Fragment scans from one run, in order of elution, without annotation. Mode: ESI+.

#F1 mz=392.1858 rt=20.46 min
299.113 (10000),
255.123 (7803),
100.048 (6597),
283.120 (5459),
300.112 (4983),
254.087 (4146),
335.068 (4136),
256.102 (4021),
136.049 (2676),
220.914 (2465),
258.927 (2303),
199.019 (2177),
284.128 (1812),
183.054 (1796),
257.109 (1660),
365.080 (1633),
210.109 (1567),
253.106 (1471)

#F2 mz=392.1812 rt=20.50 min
256.095 (10000),
283.118 (8442),
255.121 (7324),
299.109 (6924),
136.048 (6699),
254.082 (5889),
300.109 (4690),
142.924 (3467),
166.094 (3406),
335.059 (2426),
174.062 (2352),
186.074 (2186),
100.044 (2172),
269.121 (2031),
213.106 (1941),
148.048 (1617),
241.082 (1567),
284.099 (1488)

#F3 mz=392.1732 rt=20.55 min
284.124 (10000),
299.110 (8965),
255.127 (7144),
283.118 (4390),
254.075 (4290),
100.049 (4031),
136.056 (3923),
269.101 (3162),
335.069 (3093),
256.109 (2991),
166.095 (2632),
225.078 (2566),
270.109 (2240),
195.074 (2219),
187.061 (2180),
244.017 (1823),
364.101 (1805),
184.084 (1765)

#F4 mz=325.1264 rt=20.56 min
120.969 (10000),
159.114 (7886),
192.879 (6987),
116.918 (3643),
180.821 (3311),
132.965 (2957),
169.098 (2205),
178.945 (2014),
140.914 (1873),
178.974 (1263),
220.914 (1249),
222.883 (1155),
220.936 (1061),
180.934 (988),
201.923 (963),
172.862 (692),
201.971 (678),
178.886 (606)

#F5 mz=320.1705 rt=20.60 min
100.048 (10000),
125.060 (3716),
152.897 (3252),
158.932 (2671),
247.122 (2019),
216.134 (1737),
238.128 (1711),
202.902 (1661),
112.970 (1586),
192.974 (1417),
187.940 (1192),
121.061 (1097),
140.982 (985),
134.912 (972),
202.934 (865),
204.223 (865),
125.106 (720),
140.956 (612)

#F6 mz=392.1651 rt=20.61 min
255.122 (10000),
299.113 (9712),
284.132 (5679),
241.073 (3635),
283.118 (3499),
122.038 (2822),
335.063 (2778),
256.095 (2629),
100.051 (2590),
254.074 (2544),
226.078 (2429),
285.125 (2188),
222.057 (2175),
166.096 (1851),
227.116 (1597),
108.043 (1592),
251.076 (1588),
228.103 (1555)

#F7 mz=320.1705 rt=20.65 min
100.047 (10000),
202.906 (4924),
184.893 (3906),
249.116 (3879),
207.929 (2632),
123.081 (2373),
120.952 (2028),
130.871 (1749),
219.096 (1317),
139.009 (1313),
101.856 (1160),
200.913 (1047),
100.134 (1041),
207.974 (1027),
199.148 (746),
101.050 (743),
293.148 (652),
261.128 (623)

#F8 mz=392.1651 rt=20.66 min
299.113 (10000),
283.115 (8994),
284.124 (8091),
256.103 (6738),
255.121 (6597),
136.049 (6494),
254.073 (5908),
269.097 (4692),
149.066 (2876),
336.061 (2520),
257.099 (2150),
166.102 (1996),
227.098 (1921),
225.082 (1920),
226.090 (1678),
229.100 (1471),
335.072 (1371),
201.988 (1337)

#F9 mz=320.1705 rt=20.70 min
100.048 (10000),
125.062 (3149),
188.911 (2390),
202.903 (2336),
260.117 (2312),
156.959 (2267),
126.062 (2208),
220.913 (1606),
238.874 (1337),
126.083 (1129),
118.975 (1116),
258.125 (987),
242.165 (959),
198.934 (667),
101.065 (611),
118.924 (557),
251.960 (555),
100.122 (450)

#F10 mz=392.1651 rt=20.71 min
299.111 (10000),
283.122 (6831),
256.096 (5957),
284.127 (4854),
255.107 (4766),
136.055 (3342),
269.101 (3157),
335.064 (2891),
320.043 (2563),
100.049 (2396),
364.105 (1926),
148.057 (1738),
137.054 (1449),
228.090 (1360),
222.070 (1255),
227.085 (1118),
254.072 (1065),
300.108 (996)

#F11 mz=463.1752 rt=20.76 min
283.119 (10000),
284.117 (1796),
299.118 (1302),
254.082 (1071),
365.093 (961),
282.112 (941),
293.138 (768),
311.149 (714),
312.151 (679),
227.114 (554),
212.045 (511),
148.083 (486),
393.124 (458),
296.132 (456),
285.125 (451),
226.083 (398),
164.083 (350),
214.079 (349)

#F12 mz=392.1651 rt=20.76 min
283.117 (10000),
299.113 (9473),
256.095 (7163),
284.124 (5532),
269.095 (5518),
335.064 (5498),
255.122 (5078),
253.066 (4961),
239.066 (4700),
254.083 (4451),
300.114 (4309),
241.072 (4070),
226.085 (3164),
257.099 (3149),
107.038 (2915),
267.106 (2834),
100.046 (2607),
240.114 (2588)

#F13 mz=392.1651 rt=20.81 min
299.115 (10000),
283.117 (6934),
254.074 (5581),
255.114 (5449),
300.113 (4453),
256.099 (4404),
136.052 (3406),
227.085 (2917),
226.081 (2600),
166.099 (2388),
270.068 (2103),
335.074 (2045),
348.064 (1858),
284.135 (1605),
213.073 (1384),
152.870 (1362),
240.093 (1300),
198.086 (1298)

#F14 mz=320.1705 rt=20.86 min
100.049 (10000),
102.974 (5723),
202.909 (3584),
102.061 (3140),
200.919 (2297),
182.930 (2245),
100.108 (1156),
172.918 (1051),
186.909 (1035),
199.967 (608),
171.096 (582),
199.940 (562),
220.910 (548),
114.949 (540),
210.887 (540),
100.955 (472),
276.842 (472),
112.905 (447)

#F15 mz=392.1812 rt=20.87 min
255.123 (10000),
299.114 (3701),
100.048 (3494),
166.095 (3149),
256.097 (2781),
283.114 (2098),
335.072 (2040),
269.102 (1952),
214.081 (1873),
254.084 (1797),
268.103 (1561),
212.077 (1492),
230.047 (1409),
213.071 (1392),
227.078 (1338),
145.061 (1302),
239.084 (1132),
284.123 (1077)

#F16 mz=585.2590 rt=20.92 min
377.127 (10000),
312.158 (6558),
169.116 (5059),
140.091 (4043),
473.192 (3037),
209.132 (2986),
367.199 (2551),
378.129 (2361),
311.153 (2150),
111.090 (2129),
168.105 (1992),
154.099 (1851),
474.191 (1748),
174.035 (1635),
195.122 (1553),
207.120 (1549),
556.345 (1415),
437.177 (1412)

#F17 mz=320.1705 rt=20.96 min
100.047 (10000),
202.897 (5908),
115.991 (3779),
180.116 (3606),
123.044 (2551),
140.962 (2462),
181.920 (1727),
176.979 (1348),
161.845 (1151),
196.820 (929),
315.996 (908),
143.040 (901),
101.139 (821),
220.921 (821),
100.094 (745),
203.093 (692),
276.716 (683),
143.059 (657)

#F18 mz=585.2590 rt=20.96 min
377.134 (10000),
312.156 (8652),
169.122 (6396),
311.148 (4519),
137.069 (3831),
549.243 (2930),
140.093 (2866),
474.195 (2766),
127.082 (2703),
209.136 (2563),
331.082 (2245),
195.123 (2173),
154.100 (2123),
473.216 (2114),
341.123 (2070),
406.143 (1886),
111.091 (1830),
405.775 (1746)

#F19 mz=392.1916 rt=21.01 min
100.050 (10000),
266.128 (5620),
230.054 (4441),
255.122 (4414),
318.221 (3032),
283.114 (2371),
146.071 (2198),
157.099 (2155),
284.123 (2002),
150.101 (1748),
336.038 (1747),
221.879 (1692),
251.069 (1655),
119.031 (1276),
141.029 (1236),
287.232 (1227),
334.055 (1115),
283.867 (1108)

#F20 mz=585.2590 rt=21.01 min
377.131 (10000),
154.095 (5205),
169.118 (4709),
140.093 (2971),
113.071 (2866),
282.102 (2759),
378.121 (2683),
312.154 (2411),
409.238 (1980),
179.095 (1692),
256.095 (1512),
152.072 (1328),
379.128 (1317),
138.102 (1300),
150.099 (1279),
475.181 (1259),
313.164 (1194),
168.113 (1167)

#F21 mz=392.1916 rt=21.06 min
100.046 (10000),
123.054 (8237),
255.123 (6362),
222.867 (5479),
292.857 (4678),
227.081 (4333),
101.042 (4243),
255.078 (3254),
164.074 (2856),
181.094 (2776),
179.036 (2308),
255.174 (2135),
215.829 (1852),
231.229 (1415),
215.870 (1198),
222.944 (1138),
165.059 (940),
204.889 (870)

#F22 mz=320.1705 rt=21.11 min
101.057 (10000),
140.967 (6475),
111.882 (6162),
100.043 (4932),
234.925 (3193),
109.097 (3115),
144.916 (2629),
202.895 (2427),
133.096 (2091),
205.058 (2080),
111.078 (1608),
171.062 (1515),
100.066 (948),
111.036 (762),
222.174 (677),
198.021 (670),
131.034 (662),
215.215 (573)

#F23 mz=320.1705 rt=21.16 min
100.048 (10000),
140.949 (3940),
158.913 (3484),
198.936 (3228),
262.880 (3040),
214.848 (2883),
202.917 (2705),
113.904 (2507),
152.954 (2058),
121.106 (1968),
142.967 (1704),
122.935 (1652),
150.836 (1351),
141.003 (1154),
221.845 (1024),
141.082 (1022),
248.789 (983),
103.061 (901)

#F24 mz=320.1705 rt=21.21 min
100.045 (10000),
202.912 (8047),
125.056 (6152),
133.075 (5186),
132.089 (3059),
198.972 (2947),
163.003 (2273),
175.879 (2085),
105.063 (2023),
118.082 (1486),
161.053 (1226),
144.997 (1221),
195.111 (1190),
177.994 (798),
118.119 (698),
122.992 (627),
135.867 (627),
219.044 (612)

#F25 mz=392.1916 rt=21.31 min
100.045 (10000),
234.831 (3572),
268.095 (2783),
108.093 (2712),
148.045 (2688),
336.049 (2058),
226.090 (2047),
248.122 (1960),
216.906 (1781),
260.212 (1781),
233.103 (1713),
119.086 (1693),
274.885 (1692),
155.080 (1691),
148.080 (1433),
131.022 (1426),
195.108 (1426),
214.860 (1168)

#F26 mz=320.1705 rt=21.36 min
100.047 (10000),
207.079 (6963),
103.917 (5029),
187.071 (2812),
207.884 (2058),
285.807 (1824),
144.076 (1599),
131.081 (1473),
125.042 (1215),
160.115 (1029),
162.125 (678),
198.964 (514),
238.177 (457),
125.138 (452),
145.159 (431),
228.135 (391),
210.878 (383),
188.112 (340)

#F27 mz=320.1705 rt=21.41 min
101.046 (10000),
160.894 (9595),
196.870 (9180),
109.027 (7891),
100.046 (6030),
202.915 (5181),
152.895 (4995),
174.089 (4907),
225.943 (4436),
172.858 (4106),
173.052 (2954),
125.054 (2871),
107.086 (2328),
122.953 (2017),
129.082 (1814),
100.091 (1055),
156.965 (891),
172.959 (879)

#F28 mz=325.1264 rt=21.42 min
132.911 (10000),
100.044 (4983),
220.916 (3567),
209.082 (3079),
289.079 (2852),
103.037 (2759),
202.932 (2489),
193.889 (1251),
165.064 (1185),
192.897 (1060),
134.975 (1051),
171.885 (970),
214.862 (703),
191.067 (690),
295.243 (567),
201.890 (422),
214.894 (416),
184.914 (415)

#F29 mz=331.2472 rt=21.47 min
105.068 (10000),
143.080 (8013),
119.082 (6440),
121.102 (4998),
124.873 (4351),
243.126 (3584),
137.001 (3535),
109.103 (3318),
132.088 (2791),
232.864 (2659),
140.920 (2551),
150.877 (2393),
135.108 (2012),
263.868 (1910),
231.028 (1689),
105.114 (1537),
178.933 (1525),
131.975 (1488)

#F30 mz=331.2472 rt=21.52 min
214.863 (10000),
123.073 (7031),
142.072 (5845),
105.069 (4897),
190.975 (4402),
131.089 (3867),
121.095 (3608),
109.067 (3262),
172.854 (3125),
127.921 (2357),
110.103 (2238),
117.066 (2220),
152.954 (2134),
109.102 (2130),
107.079 (2025),
224.898 (1974),
232.863 (1919),
119.041 (1506)

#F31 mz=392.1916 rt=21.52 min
100.046 (10000),
256.832 (5513),
105.070 (2869),
129.072 (2866),
365.092 (2448),
147.079 (2079),
121.064 (1785),
285.186 (1672),
283.119 (1655),
110.103 (1650),
206.106 (1565),
292.850 (1355),
260.107 (1304),
195.076 (1243),
173.078 (1146),
159.083 (1065),
142.071 (792),
101.046 (710)

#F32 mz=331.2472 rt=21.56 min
105.069 (10000),
119.080 (2671),
147.079 (2388),
109.102 (2217),
145.098 (1936),
101.015 (1871),
121.104 (1851),
197.099 (1792),
119.000 (1508),
135.077 (1245),
129.065 (1241),
117.068 (1096),
107.092 (1063),
204.815 (1061),
170.862 (1013),
124.953 (987),
142.078 (986),
135.117 (945)

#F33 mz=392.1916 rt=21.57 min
100.047 (10000),
161.089 (8828),
171.075 (8149),
198.888 (6406),
203.912 (5879),
135.081 (5107),
157.093 (4976),
204.063 (4917),
126.089 (4688),
193.095 (4412),
109.097 (3313),
148.085 (3264),
189.094 (2939),
123.118 (2898),
203.035 (2433),
222.101 (2153),
152.887 (2091),
232.873 (2034)

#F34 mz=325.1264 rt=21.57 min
105.072 (10000),
121.100 (5811),
133.094 (5620),
111.042 (4595),
134.953 (4116),
134.097 (3701),
120.961 (3557),
183.008 (3225),
176.143 (2900),
131.045 (2610),
262.889 (2201),
162.962 (1929),
116.967 (1562),
234.129 (1387),
165.216 (1365),
207.099 (1196),
220.927 (1030),
133.132 (1021)

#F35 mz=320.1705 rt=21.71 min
100.047 (10000),
198.830 (2037),
122.059 (1975),
186.079 (1256),
184.898 (1137),
139.010 (919),
220.923 (764),
125.057 (742),
198.919 (552),
165.101 (502),
200.787 (351),
166.076 (320),
185.099 (306),
172.969 (266),
164.164 (236),
172.865 (236),
162.971 (232),
243.008 (228)

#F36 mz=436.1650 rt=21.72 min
283.120 (10000),
284.121 (3691),
365.092 (2949),
255.122 (2712),
299.114 (2693),
256.092 (1101),
300.117 (1093),
173.033 (1066),
367.082 (925),
254.079 (912),
311.147 (762),
366.081 (637),
285.123 (553),
269.108 (547),
336.047 (517),
166.096 (504),
221.068 (485),
164.083 (444)

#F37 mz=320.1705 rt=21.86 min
100.048 (10000),
202.908 (4011),
105.067 (2383),
121.068 (2223),
101.052 (1754),
134.910 (1075),
100.089 (952),
242.883 (852),
184.895 (759),
161.914 (727),
140.910 (690),
157.984 (669),
140.927 (620),
142.089 (422),
121.138 (387),
305.104 (376),
191.843 (369),
312.095 (340)

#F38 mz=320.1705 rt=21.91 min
100.047 (10000),
125.063 (5474),
152.874 (4297),
202.905 (3770),
166.959 (2649),
158.911 (2585),
123.077 (2014),
225.068 (1936),
130.050 (1907),
188.924 (1033),
220.922 (970),
106.963 (882),
194.875 (708),
289.071 (592),
201.045 (590),
203.112 (485),
213.869 (456),
138.833 (379)

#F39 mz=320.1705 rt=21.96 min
100.046 (10000),
120.959 (3530),
161.989 (2386),
220.913 (2198),
108.083 (2036),
125.066 (1947),
111.044 (1648),
158.906 (1218),
112.090 (1141),
109.067 (935),
176.929 (719),
299.740 (673),
123.080 (507),
186.912 (496),
156.068 (405),
103.013 (392),
284.766 (392),
225.892 (334)

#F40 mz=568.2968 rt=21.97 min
100.047 (10000),
126.059 (2473),
297.150 (1754),
438.261 (1681),
214.118 (1621),
494.229 (1046),
367.839 (780),
140.061 (748),
125.930 (734),
217.120 (728),
500.195 (643),
167.067 (609),
489.457 (454),
352.887 (420),
352.006 (362),
443.448 (361),
476.130 (359),
403.731 (358)

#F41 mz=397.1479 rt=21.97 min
138.999 (10000),
187.109 (5928),
360.872 (4521),
221.842 (3909),
318.955 (2805),
232.868 (2793),
266.140 (2573),
244.827 (2084),
123.061 (1738),
191.848 (1198),
266.950 (640),
269.233 (588),
231.033 (583),
139.077 (563),
139.137 (547),
178.876 (543),
339.415 (543),
124.053 (482)

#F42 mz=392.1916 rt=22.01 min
100.046 (10000),
136.069 (3123),
274.847 (2042),
200.894 (1398),
114.092 (1263),
240.072 (886),
246.923 (801),
203.147 (728),
381.210 (717),
178.868 (709),
109.845 (708),
171.107 (630),
299.857 (533),
133.939 (532),
135.991 (498),
309.685 (475),
320.072 (462),
100.111 (450)

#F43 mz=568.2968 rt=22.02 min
100.048 (10000),
101.051 (2094),
421.098 (2010),
452.239 (1820),
152.065 (1724),
171.062 (1437),
140.063 (1436),
145.104 (1376),
219.132 (1165),
475.948 (1017),
267.098 (1011),
117.052 (880),
562.353 (807),
429.844 (734),
250.856 (682),
120.077 (673),
361.102 (673),
385.346 (580)

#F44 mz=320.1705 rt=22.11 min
100.048 (10000),
214.859 (5605),
119.083 (5356),
184.894 (5122),
240.854 (4727),
129.067 (2593),
151.067 (1744),
144.049 (1440),
152.954 (1337),
107.902 (1265),
292.064 (856),
100.002 (831),
151.106 (665),
144.075 (663),
116.878 (609),
234.254 (591),
101.941 (581),
172.925 (516)

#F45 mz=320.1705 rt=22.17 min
100.048 (10000),
101.054 (9487),
126.060 (6431),
184.924 (6069),
114.952 (5327),
135.074 (3796),
125.058 (2394),
107.049 (2183),
189.931 (1919),
154.062 (1816),
169.096 (1456),
143.083 (1119),
268.703 (802),
183.796 (718),
277.786 (676),
203.953 (667),
198.109 (665),
286.745 (640)

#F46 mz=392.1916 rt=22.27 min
100.046 (10000),
101.060 (6069),
227.884 (2700),
174.096 (2397),
349.982 (2141),
364.821 (873),
215.868 (765),
311.214 (751),
256.129 (746),
186.908 (721),
246.804 (663),
136.041 (652),
108.881 (561),
249.304 (558),
165.202 (524),
377.288 (497)

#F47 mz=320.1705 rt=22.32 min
101.048 (10000),
100.046 (6055),
132.088 (4626),
206.021 (4280),
158.888 (3428),
110.975 (3259),
159.109 (3174),
262.884 (2729),
184.111 (2615),
165.054 (2183),
121.023 (1661),
171.067 (1604),
200.925 (1561),
202.897 (1329),
128.108 (852),
269.099 (751),
127.144 (734),
265.190 (688)

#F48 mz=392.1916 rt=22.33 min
100.048 (10000),
323.082 (2764),
136.062 (2603),
312.046 (2430),
165.045 (2369),
198.841 (2162),
205.109 (1968),
135.081 (600),
336.931 (483),
264.142 (477),
152.898 (468),
251.986 (468),
241.304 (415),
147.100 (335),
108.911 (334),
242.812 (334),
312.133 (333)

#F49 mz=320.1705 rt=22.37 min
100.048 (10000),
198.929 (4514),
100.993 (3855),
132.960 (3252),
182.914 (2717),
184.899 (2404),
147.125 (2247),
135.048 (2244),
125.062 (2047),
164.947 (1852),
188.920 (1716),
137.115 (1519),
180.862 (1482),
112.881 (1194),
131.091 (866),
242.070 (734),
220.920 (673),
308.362 (660)

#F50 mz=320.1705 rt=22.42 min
100.043 (10000),
220.921 (1355),
172.927 (1180),
125.087 (915),
134.959 (792),
257.839 (781),
204.813 (696),
202.904 (544),
101.057 (501),
170.987 (440),
160.878 (439),
232.936 (309),
144.949 (293),
182.031 (277),
141.960 (257),
144.915 (256),
194.155 (232),
100.088 (223)

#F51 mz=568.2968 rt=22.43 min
100.047 (10000),
147.043 (4055),
492.116 (3401),
121.058 (3357),
344.784 (2412),
325.123 (1919),
403.087 (1487),
165.119 (1338),
226.852 (1246),
304.115 (743),
309.046 (661),
191.918 (609),
125.057 (606),
446.322 (579),
197.007 (501),
407.954 (499),
476.081 (497),
100.854 (444)

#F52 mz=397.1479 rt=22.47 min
136.060 (10000),
199.108 (4785),
172.957 (4375),
292.927 (2546),
193.063 (2520),
207.005 (2228),
138.996 (1741),
274.883 (1722),
125.025 (1575),
278.842 (1481),
162.953 (1433),
187.826 (1342),
270.065 (1219),
131.049 (1025),
254.026 (710),
378.410 (710),
207.047 (709),
201.890 (632)

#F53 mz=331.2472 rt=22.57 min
107.089 (10000),
105.070 (6523),
201.097 (6392),
120.085 (6353),
109.099 (5000),
119.078 (4976),
113.091 (4785),
172.855 (3682),
106.075 (3613),
178.879 (3259),
123.084 (3098),
183.117 (2830),
152.908 (2465),
140.912 (2090),
153.018 (2039),
111.077 (2012),
125.917 (1881),
187.030 (1509)

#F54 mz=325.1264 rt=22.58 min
152.907 (10000),
202.905 (8359),
204.875 (6138),
252.132 (5737),
197.137 (5059),
296.726 (4902),
109.063 (4187),
262.088 (3396),
109.085 (2981),
194.924 (2573),
194.951 (2288),
143.086 (2194),
194.879 (1892),
123.082 (1460),
164.882 (1398),
268.128 (1254),
166.932 (1204),
201.770 (1196)

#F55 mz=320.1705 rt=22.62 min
100.045 (10000),
107.049 (3232),
113.943 (2462),
184.894 (2415),
114.944 (2396),
124.069 (2211),
157.030 (1936),
172.072 (1793),
147.091 (1573),
125.055 (1415),
202.123 (1329),
217.052 (1215),
185.217 (964),
161.898 (892),
120.985 (683),
220.181 (460),
288.167 (396),
118.971 (365)

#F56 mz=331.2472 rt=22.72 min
107.086 (10000),
109.103 (9395),
105.072 (7744),
121.100 (5181),
119.085 (4094),
198.147 (3652),
254.829 (2983),
214.858 (2935),
109.063 (2566),
165.911 (1927),
146.092 (1674),
108.087 (1630),
232.870 (1617),
147.113 (1484),
106.071 (1320),
100.969 (1161),
125.092 (1069),
103.054 (1063)

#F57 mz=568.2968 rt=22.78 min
100.047 (10000),
151.066 (2522),
199.074 (2301),
391.105 (2101),
427.162 (2074),
495.162 (2023),
430.027 (1841),
448.122 (1819),
313.296 (1300),
371.713 (997),
189.039 (847),
125.062 (802),
420.758 (696),
233.145 (649),
281.084 (619),
349.186 (598),
238.102 (548),
281.110 (454)

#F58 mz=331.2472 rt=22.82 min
121.102 (10000),
105.069 (6494),
107.085 (5869),
119.086 (5103),
133.102 (3252),
109.098 (3181),
101.058 (2930),
122.109 (2283),
130.072 (1903),
106.073 (1880),
129.069 (1786),
109.066 (1702),
120.090 (1510),
117.065 (1483),
171.108 (1205),
103.052 (1141),
107.051 (1071),
189.123 (1036)

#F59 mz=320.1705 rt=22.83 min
100.047 (10000),
184.889 (3887),
165.095 (1968),
202.909 (1794),
101.056 (1548),
175.110 (1486),
219.994 (878),
145.065 (673),
218.882 (670),
125.054 (529),
125.075 (457),
149.019 (375),
104.887 (296),
185.000 (284),
124.966 (213),
139.068 (212),
127.122 (184),
157.907 (183)

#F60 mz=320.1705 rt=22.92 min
184.897 (10000),
202.910 (8779),
174.932 (7905),
121.100 (7310),
105.070 (5156),
239.877 (4541),
103.051 (4116),
100.054 (3723),
126.071 (3181),
132.019 (2642),
164.978 (2549),
159.111 (2271),
170.204 (1897),
146.864 (1636),
228.888 (1547),
133.087 (1454),
198.935 (1423),
100.927 (1281)

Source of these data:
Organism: Homo sapiens
Acquired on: 6530 QTOF
Time: 4 hours
Material: liver microsomes
Data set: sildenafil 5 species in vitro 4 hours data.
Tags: sildeanfil, meatoblism, 5 speicis
